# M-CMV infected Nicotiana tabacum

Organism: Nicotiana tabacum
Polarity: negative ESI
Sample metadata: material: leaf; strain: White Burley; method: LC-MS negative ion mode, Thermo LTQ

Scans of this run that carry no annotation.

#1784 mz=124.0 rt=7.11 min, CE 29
61.7 100
79.0 14
79.7 63
104.9 10
123.9 33

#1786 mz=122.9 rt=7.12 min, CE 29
77.9 3
94.8 3
104.1 2
105.0 7
122.8 100

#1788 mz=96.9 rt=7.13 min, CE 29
52.7 3
96.8 100

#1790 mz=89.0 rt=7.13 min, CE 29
88.0 11
88.8 100

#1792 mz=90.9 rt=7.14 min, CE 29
59.0 1
88.8 2
90.8 100

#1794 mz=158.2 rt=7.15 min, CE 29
112.9 2
138.9 1
158.0 100

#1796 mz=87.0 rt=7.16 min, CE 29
85.7 13
86.7 100

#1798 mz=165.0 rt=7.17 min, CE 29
60.7 5
73.8 22
74.8 25
75.8 10
76.7 5
86.8 6
92.3 7
100.6 20
101.9 100
102.8 20
105.8 5
113.9 6
114.8 5
117.7 8
119.7 7
120.8 24
121.9 17
132.1 11
133.1 13
135.0 5
136.1 27
136.8 78
145.8 6
147.0 45
148.0 9
149.0 42
150.1 8
164.9 33

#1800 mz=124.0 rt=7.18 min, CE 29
61.8 100
78.7 4
79.7 65
104.9 7
123.9 27

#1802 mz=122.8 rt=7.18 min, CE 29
58.9 3
59.8 3
77.8 10
82.9 2
93.8 4
95.9 1
102.9 1
104.0 13
104.9 3
122.8 100

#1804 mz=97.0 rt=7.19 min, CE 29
52.8 100

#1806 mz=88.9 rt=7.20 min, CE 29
88.0 15
88.8 100

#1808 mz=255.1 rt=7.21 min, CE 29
88.6 3
152.9 7
178.8 2
192.0 11
193.2 2
194.0 2
210.0 11
211.2 5
212.1 17
215.1 7
222.5 3
226.1 8
228.8 8
232.0 4
233.3 8
234.3 16
236.1 6
237.1 42
238.1 6
239.2 3
241.2 24
241.9 6
244.8 6
245.9 8
255.1 100

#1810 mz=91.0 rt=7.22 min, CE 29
75.9 1
88.8 1
90.7 100

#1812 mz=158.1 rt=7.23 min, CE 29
96.9 1
111.0 1
112.8 2
116.9 1
139.0 1
140.0 1
141.1 1
158.2 100

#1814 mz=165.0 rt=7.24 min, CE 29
59.8 13
60.8 8
73.3 6
73.9 21
74.9 22
75.7 14
84.8 6
91.9 4
92.8 7
101.0 8
101.9 82
102.9 17
116.9 4
118.0 8
118.8 5
120.8 43
131.6 13
132.4 4
133.0 22
135.8 24
136.9 100
145.9 5
147.0 37
148.0 9
148.9 35
165.0 17

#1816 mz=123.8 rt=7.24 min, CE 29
61.7 100
79.7 83
105.0 6
123.9 37

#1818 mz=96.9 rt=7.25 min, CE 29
52.8 3
96.7 100

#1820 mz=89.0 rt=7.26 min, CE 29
59.0 1
71.0 1
74.9 1
88.7 100

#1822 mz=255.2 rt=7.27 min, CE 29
88.9 5
126.9 3
141.3 2
152.9 7
154.7 2
171.6 2
187.8 1
195.4 2
210.3 5
211.0 16
211.9 2
214.7 2
220.8 1
222.2 3
226.2 2
227.1 2
235.0 5
236.0 4
236.9 26
237.5 1
238.5 5
240.9 23
241.9 5
245.2 9
246.0 9
252.0 3
255.4 100

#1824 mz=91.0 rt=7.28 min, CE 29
70.8 1
88.8 3
90.8 100

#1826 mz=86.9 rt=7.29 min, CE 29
85.7 15
86.7 100

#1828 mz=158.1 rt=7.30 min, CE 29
96.9 1
110.8 1
112.9 2
113.9 1
128.9 1
138.9 2
158.1 100

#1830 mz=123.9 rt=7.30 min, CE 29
61.7 100
79.6 81
104.9 8
123.9 34

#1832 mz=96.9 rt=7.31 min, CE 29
52.7 3
96.6 100

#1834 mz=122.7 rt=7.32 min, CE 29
59.8 2
77.8 4
104.0 1
105.0 7
122.9 100

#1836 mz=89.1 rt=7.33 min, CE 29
74.9 1
88.8 100

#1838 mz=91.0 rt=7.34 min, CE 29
70.8 1
73.0 1
89.2 2
90.8 100

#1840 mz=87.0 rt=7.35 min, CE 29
85.7 13
86.7 100

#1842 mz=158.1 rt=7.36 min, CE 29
110.8 1
112.8 2
114.1 1
114.9 1
129.0 1
138.9 3
140.9 1
158.0 100

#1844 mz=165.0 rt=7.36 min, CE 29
73.9 20
74.8 19
75.9 12
92.9 10
100.8 13
101.9 100
102.8 13
115.8 5
117.9 4
118.8 11
119.8 5
120.9 22
131.8 8
133.0 16
134.9 10
135.9 15
136.9 54
146.0 12
146.9 41
148.3 10
149.0 39
150.0 6
164.9 21

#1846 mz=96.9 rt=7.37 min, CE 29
52.8 3
96.7 100

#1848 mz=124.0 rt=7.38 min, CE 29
61.8 100
79.6 76
104.9 10
123.9 32

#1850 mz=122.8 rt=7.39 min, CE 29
58.6 3
59.8 5
77.8 7
80.1 2
93.0 1
93.9 1
104.0 6
104.8 11
123.0 100

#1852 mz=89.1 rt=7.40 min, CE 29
70.9 1
88.8 100

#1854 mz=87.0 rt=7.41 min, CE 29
85.8 13
86.7 100

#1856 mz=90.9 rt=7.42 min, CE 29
58.9 1
61.0 1
88.7 1
90.7 100

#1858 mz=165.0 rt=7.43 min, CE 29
73.8 18
74.7 14
75.8 6
86.7 6
92.9 7
100.8 11
101.9 96
102.8 20
104.9 6
105.8 6
115.9 5
117.9 7
119.8 13
121.0 40
122.0 7
131.9 10
132.7 21
135.0 8
135.8 22
136.9 100
137.9 4
147.0 46
148.9 60
165.0 33

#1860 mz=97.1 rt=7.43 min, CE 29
52.7 3
96.8 100

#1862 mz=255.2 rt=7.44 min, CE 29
78.8 6
153.0 18
181.0 7
192.2 10
193.2 7
197.0 7
210.2 5
211.0 41
213.1 10
215.0 8
219.0 5
232.9 2
234.1 16
236.9 22
237.5 11
238.1 8
241.1 26
242.1 19
243.0 18
246.9 7
255.4 100

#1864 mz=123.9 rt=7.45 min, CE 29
61.8 100
79.2 31
79.9 47
104.9 14
123.8 33

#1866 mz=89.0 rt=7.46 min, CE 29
87.8 9
88.7 100

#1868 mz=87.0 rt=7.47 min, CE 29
85.9 13
86.7 100

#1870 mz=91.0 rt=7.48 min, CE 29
88.8 1
90.8 100

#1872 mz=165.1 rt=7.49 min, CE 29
60.1 7
60.9 5
73.8 15
74.9 14
75.9 5
84.8 5
86.8 6
92.9 7
100.0 5
101.0 16
101.9 100
102.8 18
104.1 5
115.0 5
115.9 6
118.1 6
119.8 11
120.8 39
131.9 6
132.9 13
133.9 8
135.9 19
137.0 79
146.9 23
147.8 7
148.9 40
149.9 5
165.0 31

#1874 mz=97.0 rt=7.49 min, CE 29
52.7 3
96.9 100

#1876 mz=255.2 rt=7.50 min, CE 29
79.9 2
84.8 2
137.1 2
169.2 3
185.9 4
192.9 2
194.0 3
194.8 2
195.7 8
199.1 3
211.1 8
212.2 2
222.0 2
234.5 2
235.5 2
236.2 3
237.3 38
238.2 9
240.9 10
242.1 8
243.1 16
244.8 5
246.4 6
255.2 100
